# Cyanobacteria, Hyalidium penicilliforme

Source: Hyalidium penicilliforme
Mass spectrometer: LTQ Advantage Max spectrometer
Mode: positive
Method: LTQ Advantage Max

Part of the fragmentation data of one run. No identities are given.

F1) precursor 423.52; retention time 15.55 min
363.2576;100 266.1826;63 232.0890;23 364.2717;22 292.0384;21 325.9896;12 267.2275;12 293.1561;4 233.1955;2

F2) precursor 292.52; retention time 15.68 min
173.1788;100 274.2158;91 201.1171;75 150.9952;70 175.1152;67 133.0269;65 159.0448;56 219.1481;44 119.0139;40 147.1544;37 130.9852;33 144.9859;31 106.8531;30 90.9795;25 105.0113;25 149.0716;23 210.2361;22 142.1722;22 92.9598;22 191.1928;22 166.1722;20 194.2185;18

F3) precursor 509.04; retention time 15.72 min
491.2228;100 490.2766;79 440.9993;23 373.7998;20 477.5155;19 471.0374;17 448.7615;16 433.2486;16 452.2001;15 423.8078;12 411.3077;11 422.3999;11 443.0247;11 337.1214;9 397.1129;8 370.4506;8 314.2520;8 395.1124;7 320.1533;6 459.9489;6 476.2892;6 404.2844;6

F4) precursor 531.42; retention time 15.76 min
194.9169;100 513.2433;97 439.2925;46 176.9448;16 377.2727;16 337.2771;11 269.0910;8 457.3759;8 440.2843;2

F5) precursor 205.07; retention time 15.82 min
85.9479;100 187.1381;66 177.1151;59 188.0657;45 87.0476;32 135.0798;26 163.0213;21 119.9840;14 123.1228;11 147.0953;10 145.1027;8 97.0246;8 106.0151;8 97.8957;7 161.0396;7 104.9622;6 106.9590;4 94.9637;4 133.8615;4 159.9592;4 133.0730;4 120.9120;4

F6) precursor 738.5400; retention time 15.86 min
538.3772;100 539.3101;26 338.1847;21 496.3949;14 497.3682;3 296.2076;3 339.2682;2

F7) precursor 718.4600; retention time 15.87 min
699.3722;100 681.3971;30 700.3254;28 682.3844;12

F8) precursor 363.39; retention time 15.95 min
266.0833;100 232.0526;83 166.0708;56 169.0121;20 198.1265;18 150.9378;11 135.0888;10 159.0763;7 201.1972;6 167.1194;4 164.1319;3 173.1581;3 182.9990;2 345.3799;2

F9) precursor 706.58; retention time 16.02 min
662.4253;100 663.5493;34 619.4480;32 506.3246;29 419.2648;19 620.5283;12 444.3272;8 507.4002;8 420.4182;6 644.4470;5 462.3103;4 464.2929;3 428.3441;2 350.2474;2 445.4432;2

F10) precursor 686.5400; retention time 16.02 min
667.3625;100 668.3561;31 649.4081;26 650.4648;11

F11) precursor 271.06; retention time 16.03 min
253.1299;100 229.1387;75 210.9853;40 193.1269;21 235.1340;13 151.0957;10 243.1119;9 219.1276;7 261.3087;7 185.9489;6 200.1190;6 185.2054;5 93.0626;4 101.8802;4 120.9913;3 254.1375;3 169.0383;3 239.0121;3 230.0026;2 214.8404;2 130.0915;2 154.9416;2

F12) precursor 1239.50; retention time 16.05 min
1111.5481;100 1112.5461;37 1195.5654;24 1194.4691;23 1113.6810;17 1221.6248;9 579.6480;8 1220.6986;8 1196.9576;8 1093.5150;7 1223.0602;7 979.4641;7 907.3657;6 1068.6200;6 1009.5084;6 706.1691;6 1013.0519;5 805.5033;5 1180.7034;5 595.6208;5 710.8364;5 767.7346;4

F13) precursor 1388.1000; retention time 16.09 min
703.7515;100 1045.2665;88 648.6182;14 522.4032;12 1045.8978;9 704.5099;7 723.7819;6 666.2396;5 638.0176;5 688.4152;4 722.6786;4 684.1335;4 684.7456;2

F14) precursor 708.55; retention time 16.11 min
663.5045;100 620.5175;31 664.5050;31 507.3929;25 662.8635;17 420.2809;13 621.4591;11 506.3695;10 419.3224;8 508.3896;7 445.3715;5 421.3118;5 619.6662;5 645.4630;5 665.5776;4 463.4359;3 465.3650;3 444.3704;3 464.4025;2 646.5054;2

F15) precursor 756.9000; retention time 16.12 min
724.3573;100 738.2773;50 739.2063;25 743.4672;24 706.5840;16 558.5160;14 621.2208;13 559.3503;11 725.5066;10 685.5346;10 584.2039;7 520.4150;4 624.6705;4 351.3531;3

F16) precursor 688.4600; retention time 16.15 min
669.3951;100 651.3981;26 670.3804;14 652.4463;5 667.4758;3

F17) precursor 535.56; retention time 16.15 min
373.2154;100 184.8647;36 259.1190;25 374.3639;20 479.1416;19 517.3560;19 439.3070;15 479.7819;9 387.2993;9 186.1919;8 518.3512;6 499.4903;5 452.3403;4 196.9947;4 415.4424;3 451.4282;3 526.4732;3 236.1766;2 203.1874;2 419.4093;2

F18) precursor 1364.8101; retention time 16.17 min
706.6342;100 928.2147;68 768.0683;31 1109.6643;31 471.2586;30 1126.0657;28 1280.0410;24 643.2693;21 506.3535;19 707.8826;15 900.2703;14 1100.1897;14 1331.5288;10 1128.3857;7 901.0624;5

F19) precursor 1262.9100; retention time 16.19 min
706.4153;100 1177.4211;31 707.3756;20 506.8934;20 506.1415;17 1244.4438;13 1200.0973;9 1124.7753;8 444.3197;8 1235.9348;7 422.1784;6 487.5389;5 1205.6682;5 599.1620;5 1019.2202;5 1182.5349;4 1018.0522;4 603.5952;4 462.1191;3 385.3707;3 1217.3591;2

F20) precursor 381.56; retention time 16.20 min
363.2359;100 200.0028;54 364.0540;33 168.9142;18 298.0637;15 266.2004;11 166.1601;7 284.2144;7 283.2687;3 124.9429;2

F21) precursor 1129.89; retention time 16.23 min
1085.6179;100 999.7787;27 1086.5564;20 1093.5427;16 1112.2245;14 1000.6548;10 1095.8958;9 1012.4241;8 1097.7155;7 994.9806;6 727.4419;6 1102.4974;6 984.9685;6 967.3307;6 883.6425;6 610.4501;6 696.2914;6 1083.5284;5 1057.2131;5 939.4694;4 787.6770;4 839.5798;3

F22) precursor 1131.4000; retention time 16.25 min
1001.7305;100 1086.8104;88 994.7699;77 1087.5839;70 659.1482;56 1000.7385;49 1002.3837;43 969.8610;41 999.6875;38 885.9410;35 1031.5148;28 998.5248;27 1044.2737;25 1032.5090;21 1088.5365;20 1045.8534;18 964.5101;18 1083.8684;18 1094.1545;15 1102.6389;13 714.5994;12 1112.4452;10

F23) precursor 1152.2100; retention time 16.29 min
925.0793;100 595.4739;72 1133.1350;24 821.2319;15 820.6049;12 926.2024;11 621.3855;9 1109.0581;7 639.3674;6 803.0717;6 1010.3787;5 913.4513;5 1011.5175;5 991.2532;5 691.8068;4 636.8331;3 951.2023;3 1035.2587;3 1134.4310;3 387.1778;3 784.4688;3 804.1215;2

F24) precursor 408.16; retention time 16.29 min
310.2081;100 311.1750;73 292.1608;17 195.0218;13 293.2741;13 212.0774;12 161.0098;12 213.0892;12 389.1531;10 390.3743;10 323.2661;6 196.1639;5 194.2014;4 324.3044;3 167.1399;3 309.0015;2 185.9149;2

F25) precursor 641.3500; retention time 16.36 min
623.2230;100 497.1182;48 622.3693;47 479.0143;16 604.3467;11 605.3931;9

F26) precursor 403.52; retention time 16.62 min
385.2365;100 369.2788;52 386.2419;25 306.2852;11 357.3077;10 370.3239;8 288.0955;7 321.3287;5 359.3302;4

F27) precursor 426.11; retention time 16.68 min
381.2100;100 312.2893;14 225.0047;12 366.2887;9 310.6652;7 416.9059;5 200.9218;5 363.3848;4 407.8443;3 329.1504;3 231.8685;2

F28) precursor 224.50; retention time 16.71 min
107.8513;100 124.9198;55 140.0145;39 97.0210;35 206.0254;32 168.1340;14 78.9908;13 109.0487;13 196.1881;12 197.1510;11 134.1472;11 113.9339;11 97.9292;10 164.1069;9 187.8591;8 80.9800;8 206.8745;7 117.1108;7 110.0484;6 85.0836;5 175.0328;5 101.0913;5

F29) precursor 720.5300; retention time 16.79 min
676.4517;100 677.4933;33 633.4474;31 520.3683;16 634.4409;13 506.3552;13 433.2681;11 419.2568;10 658.3917;5 458.4033;4 521.3085;4 434.4199;4 444.3637;3 420.3755;3 478.4273;3 507.5390;3 659.5847;2

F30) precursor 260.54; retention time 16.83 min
242.9664;100 242.0906;68 204.1185;51 174.0321;48 218.0210;43 190.9508;32 150.1918;32 245.2007;32 208.0035;32 199.1018;29 225.0614;20 219.0572;19 214.8772;19 205.2482;17 147.0400;15 200.0793;15 176.1568;14 179.8423;14 224.0706;13 188.9806;12 202.0268;10 168.8955;9

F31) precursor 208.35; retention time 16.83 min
148.1779;100 162.1846;59 190.1737;47 180.0738;45 152.0753;33 191.1520;29 127.1220;29 98.0645;27 111.1179;20 149.0487;17 103.0769;15 194.2408;15 123.8624;13 197.9337;12 184.8417;12 121.9635;12 124.9535;11 150.9966;7 173.0621;7 175.9651;6 180.8711;4

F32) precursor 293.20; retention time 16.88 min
275.1491;100 177.1527;76 149.0635;31 159.1918;23 257.1558;21 161.1694;12 178.9733;7 195.2109;5 290.1728;2 239.1055;2 247.1906;2

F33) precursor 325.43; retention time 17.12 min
279.2364;100 266.2451;79 297.1996;63 165.0782;18 135.0816;10 169.0486;6 151.0004;5 194.0115;3 166.1398;2

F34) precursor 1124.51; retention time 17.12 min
1080.5133;100 1081.6206;52 1106.4908;18 992.5170;10 1107.6024;9 779.3153;7 1096.4807;7 1062.4631;6 1097.5450;5 993.5640;5 981.4329;4 1063.4780;4 879.2344;4 1025.3838;3 881.4149;3 780.3751;3 1052.4426;3 753.3112;3 1026.5590;3 937.4294;2 880.3994;2

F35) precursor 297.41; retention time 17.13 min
166.0806;100 169.0299;57 135.0953;54 200.1335;22 150.9818;17 108.9678;6 140.9722;5 266.2414;5 248.1187;4 226.2313;2

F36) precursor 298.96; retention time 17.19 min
166.0910;100 135.0578;85 167.0410;79 168.8341;55 135.9995;51 170.0575;32 151.1542;20 171.0991;16 200.9799;16 152.0523;15 200.0948;13 153.0779;12 187.9363;11 266.2813;9 92.9479;7 279.7310;7 109.0454;6 142.1375;5 86.0027;5 280.8697;5 136.9346;3 202.1615;3

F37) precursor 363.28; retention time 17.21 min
266.1417;100 232.0971;31 168.9406;19 151.0375;18 135.1232;3

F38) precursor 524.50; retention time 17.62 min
382.2550;100 506.3538;94 507.4897;29 383.3672;24

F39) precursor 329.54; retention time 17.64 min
311.2896;100 297.2554;37 160.0674;25 283.1629;24 134.0016;24 171.0769;23 255.0955;22 245.0061;20 293.3665;20 271.1486;20 220.2001;19 294.1159;19 300.9080;18 282.0904;18 188.1033;18 267.8818;17 243.2187;16 273.3052;16 302.3462;14 237.2876;14 292.2449;12 299.9733;11

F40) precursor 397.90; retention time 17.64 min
339.2781;100 379.1057;32 380.3361;29 340.1334;28 384.4325;20 356.8500;12 366.4305;11 369.4164;9 324.3409;8 169.1122;7 271.9735;7 267.2829;6 173.0384;6 284.7566;5 365.2798;4 299.9976;4 173.8317;4 351.3377;4 295.7268;2 189.1709;2 254.9194;2

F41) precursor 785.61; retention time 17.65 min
753.3707;100 559.3054;99 374.3110;16 526.8536;8 558.6776;7 225.0798;5 700.0122;5 507.0120;5 542.4506;5 754.2172;4 664.8312;4 750.5496;4 583.7842;3 725.7939;3 769.9442;3 373.6901;3 463.4998;3 541.5763;2 743.0137;2 568.3271;2 715.3624;2

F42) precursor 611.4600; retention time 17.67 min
567.4188;100 568.4036;35 537.3392;31 538.3328;30 565.3276;27 485.1169;24 566.6652;19 539.3717;10 467.1525;7 551.4275;7 484.2977;6 579.3109;5 593.1642;4 552.4360;3 439.1491;2 550.7822;2 494.3537;2 466.5065;2

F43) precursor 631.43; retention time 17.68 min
532.1253;100 533.1295;29 488.2183;18 489.2503;7 505.1631;3

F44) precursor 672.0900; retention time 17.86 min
653.2737;100 654.3833;85 594.3542;25 664.3533;24 447.7814;23 628.5831;18 625.4000;14 258.0654;13 627.6642;13 587.1710;13 634.5730;11 574.4664;10 611.4151;9 511.4411;9 554.3612;9 629.5302;8 253.1281;8 347.0061;7 230.1266;6 633.3680;6 292.9312;6 387.1709;5

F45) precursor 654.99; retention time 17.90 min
637.0614;100 636.2935;63 626.2326;51 518.9944;35 511.2581;30 596.0364;25 637.8175;24 501.4478;21 611.2258;20 469.1180;19 618.3008;19 500.4197;19 534.7020;18 581.3932;16 567.4645;15 461.8542;14 477.3910;14 601.4962;14 591.8936;14 540.1644;13 576.5983;11 353.1711;10

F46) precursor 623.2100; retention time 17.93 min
497.0337;100 478.9440;30 451.1474;16 577.1593;7 311.0592;5 605.1633;4 357.0973;3 339.0306;2

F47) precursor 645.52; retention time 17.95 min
546.1232;100 547.1718;28 502.1858;26 503.2688;7 599.2271;5

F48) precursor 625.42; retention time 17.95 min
499.1238;100 481.1030;27 498.3509;23 453.1378;12 480.2721;8 579.1927;7 607.0284;6 452.4549;5 497.1538;3

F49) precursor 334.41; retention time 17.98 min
218.0554;100 159.0772;49 122.0420;27 116.9787;23 214.0477;22 197.0205;15 296.0872;12 216.0505;10 176.1901;9 138.0252;8 200.1742;7 131.0365;7 160.0016;6 238.1412;6 119.9977;6 220.0916;5 150.1001;5 219.0611;4 121.0004;3 104.9954;3 190.1467;3 133.0853;3

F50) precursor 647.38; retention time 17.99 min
548.1782;100 547.4337;29 504.2170;29 549.0823;22 505.2008;7 503.2297;6 601.2119;5 546.0825;3 502.2128;2

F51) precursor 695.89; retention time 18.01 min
635.5239;100 649.5546;64 677.4985;44 610.3923;41 622.8516;25 632.2043;17 589.9822;15 678.9934;14 472.4763;14 574.3173;12 267.3026;11 586.2285;10 678.3286;9 664.3798;9 424.4331;8 485.2585;7 513.5007;7 458.3877;5 605.6677;5 606.8514;5 446.7707;5 444.7245;4

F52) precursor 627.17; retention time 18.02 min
500.1432;100 501.1239;58 499.1159;35 482.0316;24 454.1571;17 483.0221;17 481.0488;11 580.1710;10 607.9744;9 453.1188;8 455.2281;8 498.3077;6 581.1814;5 609.1029;4 313.0557;3 359.1797;3 480.2295;2

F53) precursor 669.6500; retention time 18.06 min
651.3232;100 509.0937;28 623.2958;24 597.4143;23 476.5541;18 599.5566;13 496.7682;13 426.0853;12 555.2336;11 445.1865;10 353.3630;9 632.7720;7 547.0942;6 471.9348;5 398.1047;4 443.9238;4 428.4633;3 497.3823;3 525.2978;3

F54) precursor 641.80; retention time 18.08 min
623.2534;100 523.8539;24 624.4341;23 497.0864;22 496.2354;17 501.2598;10 479.0068;9 595.0768;4 535.2402;4 554.1754;3 615.2982;3 613.1915;3 579.2638;3 610.4268;3 577.2208;3 491.1245;3 370.1380;2 609.6383;2 517.0004;2

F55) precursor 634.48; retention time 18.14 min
531.3529;100 572.3682;54 590.3909;26 469.3708;25 550.3750;23 532.3723;20 488.3317;18 573.3808;13 487.3488;12 385.1879;7 447.2708;6 591.4872;5 616.4055;5 506.4544;4 470.3369;4 357.1793;3 551.4049;3 462.3958;3 489.2331;3 549.3198;3 403.2084;2 515.2968;2

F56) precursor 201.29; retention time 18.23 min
88.0450;100 102.0922;72 89.0099;52 115.9975;48 102.9810;48 82.8660;38 183.1434;36 173.0316;32 117.0142;24 80.8723;23 173.9390;13 108.1053;12 145.1735;11 73.9651;10 159.1046;9 101.0984;9 185.9871;9 68.9282;8 71.9275;8 177.9785;7 85.8951;7 130.0669;7

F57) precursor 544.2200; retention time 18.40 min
485.2268;100 462.6996;38 459.2248;37 524.8868;32 526.2931;25 501.7396;25 515.0331;21 457.7330;20 506.5291;19 507.8936;16 509.1689;13 528.1943;12 363.1740;12 471.2076;12 435.9823;11 380.1646;10 500.3098;9 486.7645;8 466.9037;7 358.1111;7 502.5467;7 480.8246;3

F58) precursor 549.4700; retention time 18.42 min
487.3388;100 465.2688;48 403.2790;36 505.3433;34 319.2444;17 488.3885;10 421.2805;9 375.3246;6 337.2092;5 531.3149;4 466.3813;4 506.4297;4 404.3872;3 393.3388;3

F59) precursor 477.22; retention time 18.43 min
239.1107;100 371.2719;75 304.9990;69 287.1782;46 389.2458;31 221.1832;30 194.9975;29 267.1271;29 459.1406;26 269.2660;20 261.0577;19 353.2747;18 180.9985;16 163.0296;14 177.2287;14 187.1142;13 207.1406;13 157.1577;10 365.0928;10 201.2564;10 251.1121;9 231.0657;8

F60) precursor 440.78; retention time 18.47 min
423.1221;100 367.6703;92 411.9837;90 390.3019;78 391.0583;49 301.1486;45 204.1570;39 382.0973;33 177.0070;29 230.0099;26 398.0032;19 387.2775;19 359.8707;15 347.3270;14 216.2662;13 323.0205;9 338.3254;8

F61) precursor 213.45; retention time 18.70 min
195.0812;100 195.9011;31 185.1411;25 171.1044;25 144.1238;19 177.1884;15 128.9737;13 95.0641;11 181.0676;11 116.0282;11 85.9799;9 171.9157;9 94.0546;8 69.0304;8 121.0744;7 125.0709;6 140.9665;6 85.1059;5 122.9406;5 146.0089;4 154.0526;4 111.1193;4

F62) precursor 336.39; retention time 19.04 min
220.0676;100 159.0618;32 214.0670;20 152.0045;20 176.1604;10 140.0610;9 197.1497;8 116.9360;8 218.1264;7 122.8978;7 222.1586;4 298.2602;4 131.1160;4 124.0935;3 221.0664;2 133.0062;2

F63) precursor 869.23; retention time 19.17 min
771.3514;100 851.3525;40 833.3368;23 757.2355;13 643.4597;13 770.6809;7 545.4142;5 850.6520;4 625.4625;3 613.4447;2 595.1837;2 832.7186;2
